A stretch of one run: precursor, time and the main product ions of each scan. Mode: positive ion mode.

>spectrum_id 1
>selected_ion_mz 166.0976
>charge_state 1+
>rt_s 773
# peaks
	84.0446;36
	124.0871;1000
	125.0711;100
	125.0822;79
	148.0870;28
	149.0711;26
	166.0975;427

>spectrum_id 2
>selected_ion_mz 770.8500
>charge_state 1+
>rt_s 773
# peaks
	90.9767;355
	158.9643;458
	226.9518;1000
	294.9409;38
	362.9269;223
	430.9134;132

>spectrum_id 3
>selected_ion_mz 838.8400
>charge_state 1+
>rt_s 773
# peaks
	90.9767;248
	158.9643;438
	226.9518;1000
	294.9394;47
	362.9266;276
	430.9136;228

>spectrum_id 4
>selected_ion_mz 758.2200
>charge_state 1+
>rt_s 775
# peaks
	91.0574;281
	149.0450;172
	167.0557;386
	221.0845;85
	225.0432;179
	239.0950;230
	281.0511;117
	285.0097;125
	299.0613;1000
	324.9855;21
	342.9980;20
	344.9770;181
	355.0706;155
	359.0287;385
	415.0382;130
	429.0877;118
	503.1077;89

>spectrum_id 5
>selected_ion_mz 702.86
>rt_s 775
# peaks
	90.9767;333
	158.9643;472
	226.9518;1000
	294.9381;54
	362.9269;204
	430.9142;49

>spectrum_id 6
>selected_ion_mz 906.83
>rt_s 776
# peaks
	90.9767;261
	91.0573;48
	158.9643;435
	167.0554;41
	226.9518;1000
	239.0948;49
	294.9392;43
	299.0608;23
	355.0709;23
	359.0291;50
	362.9276;241
	430.9142;215
	498.8993;39

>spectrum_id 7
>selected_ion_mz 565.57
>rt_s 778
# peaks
	281.2949;294
	282.2790;1000
	299.3055;222
	309.3259;279
	310.3100;966
	327.3371;199
	565.5665;141

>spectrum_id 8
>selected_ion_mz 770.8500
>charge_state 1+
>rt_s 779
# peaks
	90.9767;357
	158.9643;516
	226.9518;1000
	294.9392;59
	362.9267;236
	430.9139;154

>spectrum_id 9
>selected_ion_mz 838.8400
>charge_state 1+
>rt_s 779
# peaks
	90.9767;246
	158.9642;399
	226.9518;1000
	294.9382;41
	362.9266;297
	430.9135;213
	498.9003;32

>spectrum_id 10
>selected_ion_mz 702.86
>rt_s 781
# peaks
	90.9767;405
	158.9642;508
	226.9517;1000
	294.9376;48
	362.9265;192
	430.9141;53

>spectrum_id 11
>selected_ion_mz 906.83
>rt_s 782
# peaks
	90.9767;266
	158.9643;405
	226.9518;1000
	294.9376;39
	362.9265;251
	430.9140;214

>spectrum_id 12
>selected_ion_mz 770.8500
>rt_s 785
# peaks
	90.9767;283
	158.9642;412
	226.9517;1000
	294.9384;53
	362.9266;283
	430.9140;136

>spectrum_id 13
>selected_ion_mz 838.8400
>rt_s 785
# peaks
	90.9767;224
	158.9642;325
	226.9517;1000
	294.9377;64
	362.9265;340
	430.9137;257
	498.9016;38

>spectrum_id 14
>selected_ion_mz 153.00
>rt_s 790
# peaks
	79.9968;54
	88.0044;137
	88.9526;62
	89.0021;1000
	89.0129;139
	98.0074;278
	98.0177;79
	100.0144;158
	101.0113;112
	111.9684;350
	112.0180;176
	115.9641;38
	117.9596;185
	118.9676;43
	129.9791;119
	130.0167;50
	135.9702;116
	140.9756;101

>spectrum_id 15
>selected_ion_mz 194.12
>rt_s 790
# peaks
	84.9599;52
	88.9526;16
	107.0491;41
	108.9614;28
	111.9684;239
	129.9564;12
	129.9789;72
	130.0168;37
	135.0441;519
	139.9635;30
	143.9972;13
	147.9675;21
	152.9485;15
	152.9953;11
	157.9741;17
	170.9592;12
	170.9836;14
	194.1176;1000

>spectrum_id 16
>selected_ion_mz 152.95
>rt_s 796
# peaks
	88.0043;213
	88.0233;95
	88.9524;145
	89.0021;1000
	89.0129;269
	97.0097;55
	98.0075;267
	98.0181;183
	100.0144;316
	101.0107;75
	111.9684;789
	112.0180;156
	115.9643;55
	117.9596;215
	129.9790;218
	130.0168;114
	135.9701;110
	140.9752;83

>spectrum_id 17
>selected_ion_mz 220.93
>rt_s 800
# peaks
	90.9767;1000
	174.9849;227
	198.0007;113
	198.0186;45

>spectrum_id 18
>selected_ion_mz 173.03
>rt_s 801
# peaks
	83.9300;28
	89.9399;22
	90.9033;28
	99.0033;98
	104.0085;32
	122.0193;586
	125.9642;30
	130.9663;29
	131.9301;40
	131.9513;43
	131.9674;25
	132.0037;283
	148.9771;61
	149.9405;72
	149.9618;68
	149.9802;63
	150.0143;1000
	173.0304;23

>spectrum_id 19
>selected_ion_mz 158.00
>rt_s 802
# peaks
	78.9973;122
	97.0076;360
	106.9920;577
	111.9681;26
	125.0026;1000
	130.0079;21
	148.0184;29
	158.0036;25

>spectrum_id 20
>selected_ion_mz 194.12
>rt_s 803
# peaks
	82.9334;44
	105.0334;18
	107.0491;43
	111.9685;55
	118.9544;19
	123.9698;18
	129.9563;27
	129.9789;11
	135.0441;506
	141.9704;143
	142.9784;76
	147.9567;20
	147.9668;16
	152.9472;22
	153.0275;23
	170.9726;222
	171.0378;11
	194.1176;1000

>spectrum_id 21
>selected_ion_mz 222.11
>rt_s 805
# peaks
	84.9599;23
	90.9769;18
	91.0544;149
	91.9800;17
	108.0756;15
	111.9683;82
	119.0493;471
	135.0440;111
	139.9630;63
	141.9585;14
	157.9739;56
	163.0387;111
	169.9530;15
	178.1226;403
	222.1127;1000

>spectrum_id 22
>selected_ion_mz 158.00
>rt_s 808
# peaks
	78.9973;121
	97.0077;359
	106.9920;591
	111.9684;34
	125.0026;1000
	148.0182;23
	158.0032;21

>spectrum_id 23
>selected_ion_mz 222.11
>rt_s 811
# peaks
	84.9599;18
	91.0541;155
	107.0489;19
	111.9685;60
	118.0418;16
	119.0492;454
	129.0136;12
	129.9786;17
	135.0442;126
	139.9633;26
	157.9745;22
	163.0392;118
	165.1141;15
	171.9624;14
	178.1227;460
	222.1128;1000

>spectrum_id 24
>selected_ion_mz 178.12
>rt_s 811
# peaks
	88.0217;20
	90.9477;49
	91.0544;114
	113.9638;57
	115.9792;17
	119.0493;384
	128.9507;72
	129.9530;106
	131.9740;56
	135.9453;44
	136.9469;45
	146.9613;17
	147.9629;66
	153.9558;21
	154.9577;15
	159.9654;11
	172.9526;20
	178.1227;1000

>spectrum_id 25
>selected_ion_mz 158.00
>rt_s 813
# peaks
	78.9973;123
	97.0077;363
	106.9920;576
	111.9684;43
	125.0026;1000
	158.0033;25

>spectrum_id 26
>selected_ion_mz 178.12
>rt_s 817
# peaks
	88.0216;33
	90.9477;32
	91.0543;127
	113.9637;49
	119.0493;429
	128.9508;32
	129.9538;74
	131.9743;43
	135.9453;15
	136.9457;26
	146.9618;13
	147.9636;73
	149.9849;13
	153.9563;13
	154.9430;11
	154.9569;14
	172.9520;34
	178.1227;1000

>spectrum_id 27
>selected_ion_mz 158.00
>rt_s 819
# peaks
	78.9973;121
	97.0077;329
	106.9920;586
	111.9685;27
	125.0026;1000
	158.0036;21

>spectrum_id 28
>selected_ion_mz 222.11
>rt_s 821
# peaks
	91.0544;119
	118.0412;21
	119.0492;347
	122.1391;12
	135.0441;104
	139.9631;23
	153.9801;14
	157.9738;12
	163.0389;156
	178.1226;425
	222.1127;1000

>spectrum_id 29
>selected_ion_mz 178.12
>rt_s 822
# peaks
	88.0217;34
	90.9478;35
	91.0543;107
	113.9635;37
	119.0492;394
	128.9511;31
	129.9528;87
	131.9743;34
	135.9450;35
	136.9474;14
	146.9614;11
	147.9632;41
	150.0918;9
	153.9563;11
	154.9567;25
	160.0388;9
	172.9517;10
	178.1227;1000

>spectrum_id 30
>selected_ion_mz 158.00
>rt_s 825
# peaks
	78.9973;131
	97.0077;360
	106.9920;592
	111.9684;35
	125.0026;1000

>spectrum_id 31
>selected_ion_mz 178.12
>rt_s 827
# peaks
	88.0215;19
	89.9684;11
	90.9480;19
	91.0542;121
	107.9507;10
	113.9636;42
	119.0492;453
	125.9613;16
	128.9510;59
	129.9529;117
	131.9743;48
	135.9451;38
	136.9466;50
	146.9614;15
	147.9628;73
	149.9843;11
	159.9659;11
	178.1227;1000

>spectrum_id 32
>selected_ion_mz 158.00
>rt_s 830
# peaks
	78.9973;128
	97.0077;373
	106.9920;617
	111.9685;24
	125.0026;1000
	158.0032;23

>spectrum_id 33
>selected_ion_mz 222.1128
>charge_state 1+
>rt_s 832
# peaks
	91.0544;127
	107.0494;17
	118.0418;19
	119.0494;412
	135.0444;112
	163.0390;122
	178.1228;447
	222.1127;1000

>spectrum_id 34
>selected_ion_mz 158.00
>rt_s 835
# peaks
	78.9973;123
	97.0077;348
	106.9921;589
	111.9686;35
	125.0026;1000
	158.0036;26

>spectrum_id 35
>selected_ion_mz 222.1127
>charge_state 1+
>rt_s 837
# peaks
	90.9765;13
	91.0543;122
	118.0412;14
	119.0493;355
	135.0441;156
	163.0388;133
	178.1227;480
	189.0731;12
	222.1126;1000

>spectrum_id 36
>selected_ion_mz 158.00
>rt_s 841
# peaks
	78.9973;119
	97.0077;358
	106.9920;578
	111.9683;34
	125.0026;1000
	158.0032;26

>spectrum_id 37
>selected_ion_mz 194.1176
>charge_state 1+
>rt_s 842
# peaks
	82.9333;32
	105.0334;57
	107.0493;15
	118.9548;13
	135.0440;422
	141.9705;98
	142.9782;54
	147.9566;10
	170.9732;190
	171.0377;9
	194.1175;1000

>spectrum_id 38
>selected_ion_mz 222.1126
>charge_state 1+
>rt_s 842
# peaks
	91.0542;122
	107.0497;11
	118.0411;18
	119.0493;405
	135.0441;123
	159.8535;10
	163.0390;98
	178.1227;411
	222.1127;1000

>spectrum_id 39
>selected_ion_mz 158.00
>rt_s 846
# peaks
	78.9973;132
	97.0077;354
	106.9920;571
	111.9684;37
	125.0026;1000

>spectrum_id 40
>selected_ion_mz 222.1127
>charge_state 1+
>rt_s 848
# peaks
	87.0291;10
	91.0543;133
	118.0412;14
	119.0492;426
	135.0442;103
	163.0391;120
	178.1227;434
	222.1126;1000

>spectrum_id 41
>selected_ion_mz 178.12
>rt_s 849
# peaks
	88.0215;48
	90.9479;42
	91.0545;121
	107.9507;13
	113.9639;63
	119.0492;451
	128.9509;48
	129.9531;117
	131.9740;43
	135.9455;42
	136.9463;52
	141.9584;20
	147.9629;81
	150.0143;13
	150.0267;13
	154.9582;13
	172.9534;15
	178.1226;1000

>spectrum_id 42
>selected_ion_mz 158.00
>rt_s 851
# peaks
	78.9973;129
	97.0077;344
	106.9920;567
	111.9685;32
	125.0026;1000
	158.0033;21

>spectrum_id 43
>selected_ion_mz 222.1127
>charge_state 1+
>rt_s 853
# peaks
	88.0758;10
	90.9768;10
	91.0545;132
	107.0499;13
	118.0408;21
	119.0492;438
	135.0440;157
	163.0391;109
	178.1227;464
	194.1177;13
	222.1126;1000

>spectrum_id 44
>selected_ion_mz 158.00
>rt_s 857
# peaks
	78.9973;127
	97.0077;358
	106.9920;580
	111.9683;30
	125.0026;1000

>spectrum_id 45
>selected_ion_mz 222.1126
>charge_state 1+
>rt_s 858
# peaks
	79.0592;10
	91.0543;152
	118.0413;16
	119.0492;412
	135.0442;144
	163.0391;102
	178.1227;433
	208.8242;10
	222.1126;1000

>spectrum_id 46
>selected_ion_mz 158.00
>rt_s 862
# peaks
	78.9973;126
	97.0077;367
	106.9921;587
	111.9682;27
	125.0026;1000
	158.0035;22

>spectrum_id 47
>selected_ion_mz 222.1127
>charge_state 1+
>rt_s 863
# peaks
	88.8892;9
	91.0543;139
	107.0494;9
	118.0415;17
	119.0493;413
	135.0443;133
	163.0392;149
	178.1229;407
	222.1127;1000

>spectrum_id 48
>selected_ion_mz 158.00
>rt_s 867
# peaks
	78.9973;130
	97.0077;357
	106.9920;571
	111.9682;23
	125.0026;1000
	158.0031;23

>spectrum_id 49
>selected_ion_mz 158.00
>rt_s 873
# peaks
	78.9973;141
	97.0077;349
	106.9920;605
	111.9684;24
	125.0026;1000
	158.0033;28

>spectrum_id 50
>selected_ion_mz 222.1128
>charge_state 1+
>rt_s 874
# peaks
	90.9768;20
	91.0543;117
	118.0417;13
	119.0493;420
	135.0444;111
	163.0391;222
	178.1228;403
	186.2400;11
	222.1127;1000

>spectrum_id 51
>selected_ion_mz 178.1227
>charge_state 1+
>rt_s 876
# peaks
	91.0543;128
	119.0492;423
	178.1227;1000

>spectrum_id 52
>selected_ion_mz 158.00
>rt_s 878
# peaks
	78.9972;127
	97.0077;357
	106.9920;610
	125.0026;1000
	148.0185;22
	158.0031;24

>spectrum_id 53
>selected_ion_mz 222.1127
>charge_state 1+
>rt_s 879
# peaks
	91.0544;99
	92.1001;11
	107.1182;11
	118.0415;14
	119.0492;393
	135.0443;130
	163.0391;220
	178.1227;431
	210.1255;12
	222.1127;1000

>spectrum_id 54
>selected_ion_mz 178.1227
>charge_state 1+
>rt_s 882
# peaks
	91.0543;120
	119.0493;432
	178.1228;1000

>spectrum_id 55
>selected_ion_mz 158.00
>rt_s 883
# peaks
	78.9973;113
	97.0077;356
	106.9920;569
	125.0026;1000
	158.0035;22

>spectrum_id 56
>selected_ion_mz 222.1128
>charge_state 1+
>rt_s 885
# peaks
	91.0543;109
	105.9259;9
	111.9685;15
	118.0417;13
	119.0493;381
	135.0440;108
	163.0392;339
	178.1228;352
	222.1128;1000

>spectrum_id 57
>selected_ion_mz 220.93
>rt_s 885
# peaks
	90.9768;1000
	161.0959;23
	165.0667;25
	174.9849;188
	175.1119;23
	198.0006;115

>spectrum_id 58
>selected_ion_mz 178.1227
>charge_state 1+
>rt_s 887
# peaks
	91.0543;127
	119.0493;432
	178.1228;1000

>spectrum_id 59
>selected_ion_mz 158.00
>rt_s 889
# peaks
	78.9973;120
	97.0077;341
	106.9920;564
	111.9684;22
	125.0026;1000
	158.0035;24

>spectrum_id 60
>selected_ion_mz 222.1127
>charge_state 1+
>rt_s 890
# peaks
	91.0542;97
	107.0488;14
	118.0411;11
	119.0492;314
	124.9291;10
	135.0439;117
	146.1874;9
	153.1366;8
	163.0392;292
	178.1227;299
	222.1127;1000

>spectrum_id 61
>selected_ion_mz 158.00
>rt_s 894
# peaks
	78.9973;124
	97.0077;356
	106.9920;552
	125.0026;1000
	158.0032;29

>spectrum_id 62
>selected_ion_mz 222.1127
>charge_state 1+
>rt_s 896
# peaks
	80.9837;8
	91.0543;82
	105.9837;8
	118.0415;32
	119.0493;323
	135.0440;95
	163.0391;237
	178.1227;317
	222.1127;1000

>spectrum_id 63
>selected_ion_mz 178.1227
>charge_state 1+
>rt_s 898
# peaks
	91.0543;130
	119.0492;432
	129.9525;11
	178.1227;1000

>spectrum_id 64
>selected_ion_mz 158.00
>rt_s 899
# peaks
	78.9973;133
	97.0077;343
	106.9920;559
	125.0026;1000
	158.0034;25

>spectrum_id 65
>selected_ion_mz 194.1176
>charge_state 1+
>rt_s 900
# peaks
	87.0091;23
	105.0338;234
	135.0440;400
	170.9728;52
	194.1175;1000

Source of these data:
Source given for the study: environmental samples
MS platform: Q Exactive
This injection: setting: coral reef; extract: PPL solid phase extraction; material: coral reef seawater dissolved organic matter
Title: Coral Reef DOM - HRAMP
Tags: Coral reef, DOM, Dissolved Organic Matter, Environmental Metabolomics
